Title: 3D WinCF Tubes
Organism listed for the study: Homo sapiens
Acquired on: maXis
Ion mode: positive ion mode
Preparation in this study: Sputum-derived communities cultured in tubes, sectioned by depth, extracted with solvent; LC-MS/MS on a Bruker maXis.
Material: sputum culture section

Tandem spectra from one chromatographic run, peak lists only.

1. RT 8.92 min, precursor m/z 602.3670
602.364 100
542.342 36
292.150 35
246.148 32
247.152 25
310.153 21
274.140 20
490.240 16
256.127 15
430.224 13
517.325 13
275.143 12
228.134 12
247.130 12
543.348 11
287.130 11
163.071 11
244.139 10

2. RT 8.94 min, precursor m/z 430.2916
430.290 100
318.166 56
149.056 14
181.047 12
120.075 12
195.059 12
117.100 11
185.073 10
111.079 10
121.064 10
149.095 9
139.070 8
109.095 7
105.067 7
150.087 7
150.061 7
121.080 7
168.072 7

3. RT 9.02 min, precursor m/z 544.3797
225.074 100
207.061 75
161.056 22
179.068 21
189.049 19
431.243 19
226.077 19
133.061 18
432.228 17
337.199 16
192.130 16
190.117 15
117.069 14
276.122 14
84.035 13
377.192 13
207.085 13
320.186 12

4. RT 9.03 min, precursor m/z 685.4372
685.433 100
184.071 28
319.175 19
629.425 16
608.411 14
505.434 11
607.431 10
191.141 10
251.229 10
281.146 10
320.178 10
337.330 10
300.159 10
247.071 9
495.543 9
608.472 9
71.956 9
495.275 9

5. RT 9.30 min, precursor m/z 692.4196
692.424 100
184.070 73
689.495 32
255.071 24
203.120 24
553.561 20
614.759 20
675.297 20
155.148 20
690.520 20
382.219 19
689.666 19
185.070 19
299.202 18
336.215 18
589.498 17
503.304 17
366.128 17

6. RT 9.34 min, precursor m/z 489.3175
489.317 100
377.191 98
265.065 26
378.192 18
486.377 15
334.202 13
122.034 12
120.079 12
112.042 12
247.056 11
195.004 11
163.073 11
333.156 11
447.356 11
105.063 10
149.126 10
307.115 10
390.331 10

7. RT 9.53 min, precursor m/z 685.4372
685.445 100
339.283 28
269.174 25
183.236 17
203.080 17
87.049 16
683.456 16
546.366 15
375.260 15
177.112 14
229.137 14
295.077 14
350.234 14
193.134 14
340.285 14
137.103 14
340.353 14
377.261 14

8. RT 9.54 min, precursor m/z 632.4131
632.412 100
266.135 77
570.376 35
184.074 31
248.128 30
169.084 21
477.323 21
293.170 21
233.078 20
179.098 20
365.198 20
572.387 20
629.645 20
355.068 19
395.314 19
94.058 18
195.095 18
379.252 18

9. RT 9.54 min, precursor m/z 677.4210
677.421 100
551.320 79
495.265 59
279.086 56
675.419 34
505.277 33
663.449 32
607.392 31
264.263 27
207.106 26
674.457 26
251.084 26
552.331 21
440.234 20
333.166 20
506.277 19
184.067 19
533.435 18

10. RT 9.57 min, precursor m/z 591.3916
591.396 100
479.263 30
184.068 29
478.277 28
310.305 25
236.054 24
208.129 19
588.478 18
589.404 18
102.065 17
177.081 16
184.971 16
136.991 16
203.174 16
185.994 16
500.014 15
152.100 15
589.291 14

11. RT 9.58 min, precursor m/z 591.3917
591.393 100
478.277 36
479.272 23
589.371 18
588.387 17
589.422 15
589.468 15
136.062 14
479.389 13
182.049 13
162.904 13
327.339 12
453.384 12
184.069 12
349.133 12
545.407 12
313.197 12
366.145 12

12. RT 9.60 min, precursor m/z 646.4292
646.428 100
644.413 81
584.388 22
283.117 19
586.410 16
223.095 15
234.146 15
320.146 14
241.104 14
280.152 13
587.405 10
292.151 9
274.141 8
265.104 7
535.304 7
256.129 7
475.281 6
321.153 6

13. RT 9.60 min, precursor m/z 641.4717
320.148 100
280.152 83
234.146 40
262.142 32
207.135 18
256.131 17
302.138 17
281.159 16
274.142 15
321.152 15
223.095 13
283.119 12
322.161 12
284.125 11
584.396 11
176.140 8
257.132 8
472.260 8

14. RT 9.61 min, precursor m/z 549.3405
293.170 100
546.376 44
549.336 44
264.264 38
294.175 34
202.121 30
234.106 26
181.043 24
377.197 24
491.334 23
547.372 23
222.110 22
137.054 21
295.188 21
204.134 21
276.113 20
165.051 18
262.111 17

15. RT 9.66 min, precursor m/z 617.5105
617.511 100
335.216 17
614.373 11
615.419 11
477.323 9
478.331 9
329.242 9
288.976 8
110.096 8
162.098 8
199.117 8
275.119 8
340.254 8
493.302 8
517.400 8
339.291 7
230.136 7
249.134 7

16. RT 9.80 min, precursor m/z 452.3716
413.265 100
301.139 48
136.109 37
414.268 29
210.108 28
150.089 21
189.009 15
153.054 15
164.103 14
415.264 12
190.017 11
151.165 11
182.110 10
109.098 9
51.978 8
171.058 8
155.994 8
264.268 8

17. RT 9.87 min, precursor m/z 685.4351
685.432 100
477.322 30
478.329 19
264.261 17
496.270 17
340.285 17
289.138 16
138.105 15
643.288 15
666.452 15
171.096 14
219.137 14
382.270 13
243.097 13
497.262 13
600.126 13
75.065 12
107.084 12

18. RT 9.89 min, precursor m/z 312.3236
312.325 100
102.087 23
139.025 15
116.102 15
88.068 14
89.075 14
130.136 14
95.081 14
230.149 14
190.091 13
132.098 13
228.231 13
223.219 13
196.085 12
254.138 12
100.068 12
187.107 11
97.063 11

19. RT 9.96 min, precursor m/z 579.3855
579.385 100
577.370 46
467.260 24
465.248 16
95.085 14
409.324 13
107.082 11
523.313 11
325.235 11
194.052 11
247.236 10
97.096 10
314.185 10
465.325 10
539.382 10
184.068 10
251.149 10
576.523 10

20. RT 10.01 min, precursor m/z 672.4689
279.084 100
284.143 42
233.079 34
353.159 34
235.094 33
239.090 32
261.075 25
297.095 25
237.071 24
409.219 23
611.470 20
396.271 20
669.463 19
322.194 19
211.057 18
263.200 18
386.216 18
279.115 17

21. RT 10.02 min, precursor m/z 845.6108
845.613 100
184.070 96
297.094 44
279.089 31
843.534 30
309.129 25
662.618 25
661.612 23
659.578 17
130.088 16
413.248 16
362.195 16
115.074 15
783.538 15
247.249 14
261.074 14
783.593 14
339.310 13

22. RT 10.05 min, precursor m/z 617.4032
617.399 100
615.582 47
615.478 26
506.284 15
282.281 14
469.211 13
505.276 12
557.374 12
374.387 11
293.178 11
141.126 11
235.130 10
597.417 10
298.124 10
355.226 10
394.158 10
97.106 9
184.077 9

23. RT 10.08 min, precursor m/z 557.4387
557.436 100
554.551 6
387.043 6
231.102 6
555.420 6
112.074 5
351.102 5
352.198 5
210.087 5
232.143 5
448.315 5
219.111 5
498.372 5
281.306 5
285.248 5
356.422 5
213.085 4
317.121 4

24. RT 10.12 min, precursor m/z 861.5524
471.237 100
527.299 89
415.174 82
581.236 36
528.304 30
416.177 23
619.287 22
472.240 19
563.229 15
675.354 14
637.301 14
529.307 13
676.354 12
693.363 12
731.415 10
473.244 10
620.302 10
564.228 9

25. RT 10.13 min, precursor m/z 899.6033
899.604 100
219.173 16
220.178 13
184.074 12
897.593 11
364.313 7
567.346 7
144.070 7
261.188 7
339.106 7
413.184 7
382.298 7
481.193 7
128.060 6
349.156 6
94.924 6
477.254 6
623.511 6

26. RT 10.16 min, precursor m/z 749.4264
184.070 100
185.072 12
604.540 11
605.551 10
606.551 8
747.544 8
471.235 7
81.064 7
745.513 7
79.051 7
375.030 7
747.594 6
747.493 6
61.045 6
101.071 6
166.889 6
378.147 6
633.573 6

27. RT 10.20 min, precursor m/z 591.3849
213.072 100
591.386 90
479.261 26
481.272 18
211.056 18
195.061 18
149.056 17
310.309 17
418.232 16
531.359 16
214.075 15
533.379 15
419.240 14
480.257 14
479.326 13
421.256 11
169.082 11
545.357 11

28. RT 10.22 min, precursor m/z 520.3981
250.140 100
520.393 48
408.273 26
149.091 23
278.141 23
191.105 20
232.131 19
190.118 18
209.112 17
251.147 15
296.146 13
163.108 13
208.129 13
212.128 10
88.925 10
208.062 10
409.265 9
216.139 9

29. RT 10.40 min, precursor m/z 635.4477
633.436 100
635.446 89
521.303 44
151.077 35
523.325 21
524.333 21
169.086 19
160.832 18
621.590 18
133.096 18
265.212 18
250.250 17
504.308 17
108.084 16
523.018 16
158.084 16
409.208 16
178.117 16

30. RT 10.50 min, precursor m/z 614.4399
614.439 100
502.312 39
503.320 12
390.190 7
372.175 7
239.090 6
221.080 5
504.320 4
204.141 4
391.212 4
232.068 3
283.257 3
575.410 3
292.162 3
446.257 3
266.137 3
281.055 3
276.124 3

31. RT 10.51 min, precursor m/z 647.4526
647.450 100
535.328 20
236.058 8
644.606 7
423.195 6
536.311 6
638.823 6
645.607 6
253.068 5
645.469 5
517.305 5
520.367 5
207.066 5
335.210 5
164.140 5
580.552 5
354.189 4
313.943 4

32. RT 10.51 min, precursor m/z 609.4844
204.137 100
276.122 69
174.125 21
121.062 20
205.141 17
294.131 16
277.126 15
177.122 13
202.122 10
147.113 9
230.112 9
150.087 8
203.129 8
266.139 7
159.106 7
91.048 7
250.139 7
248.126 7

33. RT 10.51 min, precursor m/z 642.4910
253.069 100
181.046 37
209.078 36
254.071 35
207.063 27
235.058 27
183.051 19
210.085 17
271.077 15
163.072 14
313.270 14
227.120 14
181.078 13
135.086 11
114.138 10
161.056 10
192.070 10
627.464 10

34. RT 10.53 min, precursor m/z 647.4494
647.448 100
535.322 24
423.200 12
536.327 6
95.079 4
645.478 3
644.545 3
210.078 3
191.093 2
215.156 2
253.287 2
264.265 2
171.101 2
150.814 2
276.208 2
424.186 2
517.313 2
519.366 2

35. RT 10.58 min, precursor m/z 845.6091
845.608 100
297.094 34
279.080 27
184.072 26
117.089 24
721.467 24
597.486 21
264.264 20
780.562 18
247.177 17
843.563 17
273.182 15
157.095 14
137.102 14
546.381 14
673.473 14
781.556 14
397.253 14

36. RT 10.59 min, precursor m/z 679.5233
391.255 100
392.259 47
409.270 43
676.412 34
677.417 33
307.200 32
345.179 29
293.174 26
595.609 23
371.208 23
140.065 23
595.461 22
676.516 22
551.328 21
233.121 20
117.087 20
142.100 20
452.300 20

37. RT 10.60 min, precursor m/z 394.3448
394.345 100
134.093 21
184.074 10
322.250 8
323.259 7
90.971 6
175.060 6
150.067 6
98.984 5
117.068 5
107.080 5
204.067 5
213.108 5
106.062 5
135.115 5
355.237 4
379.837 4
252.203 4

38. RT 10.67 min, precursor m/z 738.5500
738.550 100
599.503 11
184.070 9
349.157 7
600.507 7
120.963 7
734.489 7
249.110 6
672.495 6
577.524 6
91.048 6
97.079 6
124.995 6
348.149 6
339.240 6
309.118 6
309.783 6
311.184 6

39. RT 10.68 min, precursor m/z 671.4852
671.482 100
335.220 15
333.204 12
534.407 11
669.568 11
669.474 10
162.050 9
654.351 9
392.274 9
118.062 8
125.097 8
391.237 8
474.415 8
669.939 8
265.251 8
269.167 8
109.097 8
123.097 8

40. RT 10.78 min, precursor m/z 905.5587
902.594 100
905.561 49
349.129 30
903.608 30
425.205 21
836.646 21
738.555 21
216.919 20
479.264 19
838.534 19
480.268 18
197.069 17
355.065 17
423.226 16
901.610 16
845.548 16
903.700 16
846.548 16

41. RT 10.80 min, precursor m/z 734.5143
734.509 100
184.070 75
147.010 28
253.067 27
575.503 26
191.085 26
292.284 26
179.102 25
359.193 23
619.520 23
533.995 23
374.179 22
604.350 22
195.131 22
543.287 21
561.201 21
134.027 21
283.280 21

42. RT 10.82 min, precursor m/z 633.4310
633.431 100
631.480 40
631.514 21
521.304 13
522.313 13
282.203 12
164.081 12
447.271 11
465.236 11
627.387 11
233.022 11
149.056 11
317.198 11
521.451 11
87.041 11
150.058 10
576.339 10
523.324 10

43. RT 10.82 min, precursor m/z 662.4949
662.496 100
660.640 42
293.205 40
552.357 39
550.372 25
340.195 24
109.101 22
551.318 21
263.257 21
344.255 21
372.251 20
264.255 19
618.521 18
660.504 16
179.108 15
492.335 15
95.085 14
553.352 14

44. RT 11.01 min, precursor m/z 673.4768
673.467 100
671.482 47
585.416 26
449.223 24
575.487 23
391.240 22
561.339 22
313.271 20
160.090 17
561.401 16
297.089 16
617.509 16
671.395 15
167.082 15
562.354 14
169.164 14
219.176 14
463.297 14

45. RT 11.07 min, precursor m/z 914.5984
351.108 100
378.189 89
914.601 80
780.555 60
420.201 53
407.174 50
226.951 41
379.191 37
215.144 35
321.135 35
373.153 35
425.181 34
333.116 34
912.649 34
338.160 32
416.223 32
857.645 31
238.194 30

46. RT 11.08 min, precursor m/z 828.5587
828.557 100
295.113 21
334.161 21
768.540 14
352.173 10
826.610 9
184.068 9
335.165 9
296.123 9
430.213 6
770.552 6
769.530 6
277.103 5
449.247 5
467.263 5
825.594 5
347.175 5
374.160 5

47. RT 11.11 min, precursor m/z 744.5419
744.536 100
742.524 75
184.070 50
603.532 39
251.088 26
309.135 22
253.067 20
181.084 17
619.522 17
604.526 16
308.144 15
269.104 15
632.417 15
605.083 14
630.388 14
122.091 14
233.161 14
177.087 14

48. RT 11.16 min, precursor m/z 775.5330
775.532 100
184.071 55
597.480 37
721.480 22
146.980 20
642.535 19
773.558 17
381.155 16
124.085 15
308.164 15
152.112 15
649.448 15
90.972 15
773.504 14
133.101 13
335.191 13
525.444 13
715.058 13

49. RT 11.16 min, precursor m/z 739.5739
251.090 100
308.146 61
269.101 37
306.131 32
233.078 25
302.137 25
630.393 24
181.044 21
223.093 21
309.149 19
258.146 19
348.140 18
205.083 16
253.067 16
290.136 15
252.094 14
209.077 13
736.504 13

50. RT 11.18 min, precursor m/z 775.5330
775.529 100
184.069 74
721.479 21
657.509 18
664.404 16
597.475 16
138.100 14
123.050 14
131.028 14
146.979 13
326.106 13
442.252 13
641.502 13
645.414 13
211.063 13
773.581 13
152.075 12
185.067 12

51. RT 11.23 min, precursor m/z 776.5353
776.530 100
184.071 66
146.979 51
721.467 47
597.481 41
663.403 38
598.487 30
142.098 28
575.513 27
620.533 25
104.108 24
89.058 23
203.134 22
177.149 22
131.031 21
311.294 21
185.124 20
209.107 20

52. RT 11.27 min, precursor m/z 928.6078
928.612 100
463.331 19
134.086 18
344.194 17
390.195 16
464.322 16
465.342 16
207.123 14
257.005 14
354.806 14
99.089 13
355.068 13
124.078 13
286.013 13
408.216 13
165.157 12
780.675 12
780.875 12

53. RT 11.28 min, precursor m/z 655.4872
655.488 100
588.526 27
319.226 16
225.075 15
197.083 13
339.184 13
176.064 13
589.548 13
374.260 13
588.645 11
591.542 11
260.244 11
572.432 11
109.072 11
177.113 11
322.927 11
335.198 11
356.275 11

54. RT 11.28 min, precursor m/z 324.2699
324.270 100
99.009 18
112.018 12
142.065 11
134.093 7
258.135 6
191.145 6
162.070 6
243.903 6
115.048 6
142.938 6
128.044 6
264.145 6
90.967 6
98.001 6
282.150 5
96.039 5
226.131 5

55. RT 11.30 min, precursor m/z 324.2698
324.268 100
112.018 12
99.005 10
227.984 7
59.952 7
86.008 7
148.111 7
154.065 7
114.033 7
307.348 7
270.129 6
302.868 6
280.199 4
308.157 4
242.260 4
288.935 4
210.899 3

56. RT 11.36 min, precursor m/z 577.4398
577.440 100
575.425 31
295.187 27
237.148 25
80.944 14
296.283 13
234.158 13
409.465 13
259.122 12
180.149 12
176.058 11
231.087 11
236.167 11
195.962 11
443.348 11
235.166 11
296.198 10
310.300 10

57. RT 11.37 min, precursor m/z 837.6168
364.173 100
346.162 84
365.175 39
318.169 35
347.166 28
833.545 22
146.982 20
835.545 20
476.299 17
277.106 16
218.918 16
780.547 15
101.067 15
283.132 14
328.153 14
782.549 14
834.540 13
124.084 13

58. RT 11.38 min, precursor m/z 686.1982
429.088 100
430.087 64
355.066 55
431.081 55
239.091 46
359.024 42
221.081 39
356.069 37
222.085 36
357.066 34
225.073 34
432.081 30
467.336 30
341.018 27
684.200 25
686.201 25
240.089 25
295.100 24

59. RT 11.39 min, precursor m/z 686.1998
359.026 100
225.070 46
341.017 42
431.085 39
429.087 37
299.061 35
355.070 32
356.068 28
357.069 22
361.025 22
342.017 22
629.485 21
430.083 20
285.005 20
239.092 17
360.026 16
266.994 16
167.056 15

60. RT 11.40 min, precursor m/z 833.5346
346.162 100
831.580 80
364.173 73
833.538 48
830.577 37
277.110 30
295.116 26
318.163 24
664.468 22
299.065 22
661.449 20
355.072 19
300.157 19
504.123 18
773.506 18
217.084 17
184.079 17
360.048 17

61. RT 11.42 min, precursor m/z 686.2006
355.069 100
359.029 88
429.088 77
221.080 66
356.067 62
430.086 50
225.074 42
147.062 40
341.017 35
225.037 34
281.049 33
360.025 33
239.092 29
227.041 26
167.054 26
299.056 25
207.027 22
357.063 22

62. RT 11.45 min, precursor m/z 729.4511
661.463 100
662.467 58
225.071 55
184.068 35
601.444 21
663.463 21
243.082 18
658.502 18
661.532 16
294.138 14
185.127 14
183.058 13
667.472 12
94.060 12
87.039 12
511.174 12
345.181 11
550.333 11

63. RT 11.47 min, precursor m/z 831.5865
831.590 100
355.068 80
295.111 68
101.066 58
829.598 49
184.070 42
828.561 38
277.103 30
307.084 25
381.139 23
99.090 22
176.063 22
300.052 21
481.391 21
180.069 21
265.082 21
162.044 20
185.100 20

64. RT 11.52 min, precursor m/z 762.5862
184.070 100
760.575 42
759.574 37
762.585 30
185.076 16
758.553 14
123.088 10
265.107 9
645.546 9
124.995 9
274.140 8
648.454 7
321.152 7
758.636 6
425.259 6
536.338 6
217.935 6
313.189 6

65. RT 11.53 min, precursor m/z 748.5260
320.147 100
709.376 88
710.380 53
748.524 39
711.378 36
321.152 21
338.159 18
688.511 16
256.127 16
274.138 15
251.087 15
302.135 11
712.380 9
554.414 8
184.072 7
233.076 7
666.523 7
269.103 6

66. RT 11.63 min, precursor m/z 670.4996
670.499 100
629.368 25
337.224 22
276.115 21
668.595 20
559.378 18
205.142 18
558.371 18
446.248 17
273.279 17
615.001 17
332.698 16
281.182 15
200.953 14
431.397 14
334.118 14
184.903 13
574.479 13

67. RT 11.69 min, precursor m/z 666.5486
276.122 100
204.136 47
277.124 24
558.379 24
248.122 20
177.127 19
663.464 16
278.128 11
246.004 11
296.135 11
150.855 10
89.045 9
250.153 9
176.109 8
292.297 8
295.135 8
175.087 8
495.407 8

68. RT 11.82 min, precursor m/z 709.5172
124.083 100
707.530 16
706.528 14
186.075 9
83.054 9
184.075 8
264.268 8
594.396 8
237.216 8
643.544 8
575.435 7
437.505 7
530.367 7
641.505 7
159.100 7
586.431 7
634.604 7
625.338 7

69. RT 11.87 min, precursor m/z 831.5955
831.597 100
285.096 9
307.075 9
308.084 8
719.478 6
828.564 6
400.167 6
355.071 5
267.084 5
325.090 5
646.495 5
381.156 5
221.077 4
766.554 4
382.159 4
254.082 4
217.082 4
309.101 4

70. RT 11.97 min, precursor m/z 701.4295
184.071 100
645.371 69
646.375 53
166.084 14
398.301 13
108.076 13
323.840 13
445.114 12
457.207 11
356.070 11
632.508 11
86.089 11
495.453 11
631.521 10
391.275 10
631.472 9
299.252 9
698.533 9

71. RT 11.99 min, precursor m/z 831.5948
831.596 100
307.074 18
267.082 11
243.073 11
261.072 10
829.577 9
184.075 8
279.086 8
264.283 7
544.368 7
236.103 7
407.791 6
160.080 6
399.206 6
266.068 6
516.430 6
286.099 6
366.152 6

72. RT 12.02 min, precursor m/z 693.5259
693.526 100
623.383 53
568.332 48
511.258 41
567.322 35
455.198 31
691.519 31
363.167 24
423.360 19
691.463 18
321.898 17
87.043 16
85.096 16
463.222 16
633.495 15
188.106 15
222.178 15
679.432 15

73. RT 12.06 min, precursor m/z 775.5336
775.534 100
267.083 34
285.099 31
184.070 23
721.482 14
313.277 13
221.080 12
597.479 9
773.578 9
147.114 9
285.131 9
286.098 8
575.511 8
772.625 8
771.609 7
195.004 7
719.465 7
307.070 6

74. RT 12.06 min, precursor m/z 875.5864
875.589 100
872.619 45
873.625 25
760.495 18
324.115 14
323.116 13
872.741 12
305.106 12
164.188 11
351.254 10
420.195 10
689.635 10
816.573 9
259.091 9
231.111 9
260.100 9
407.241 9
462.244 9
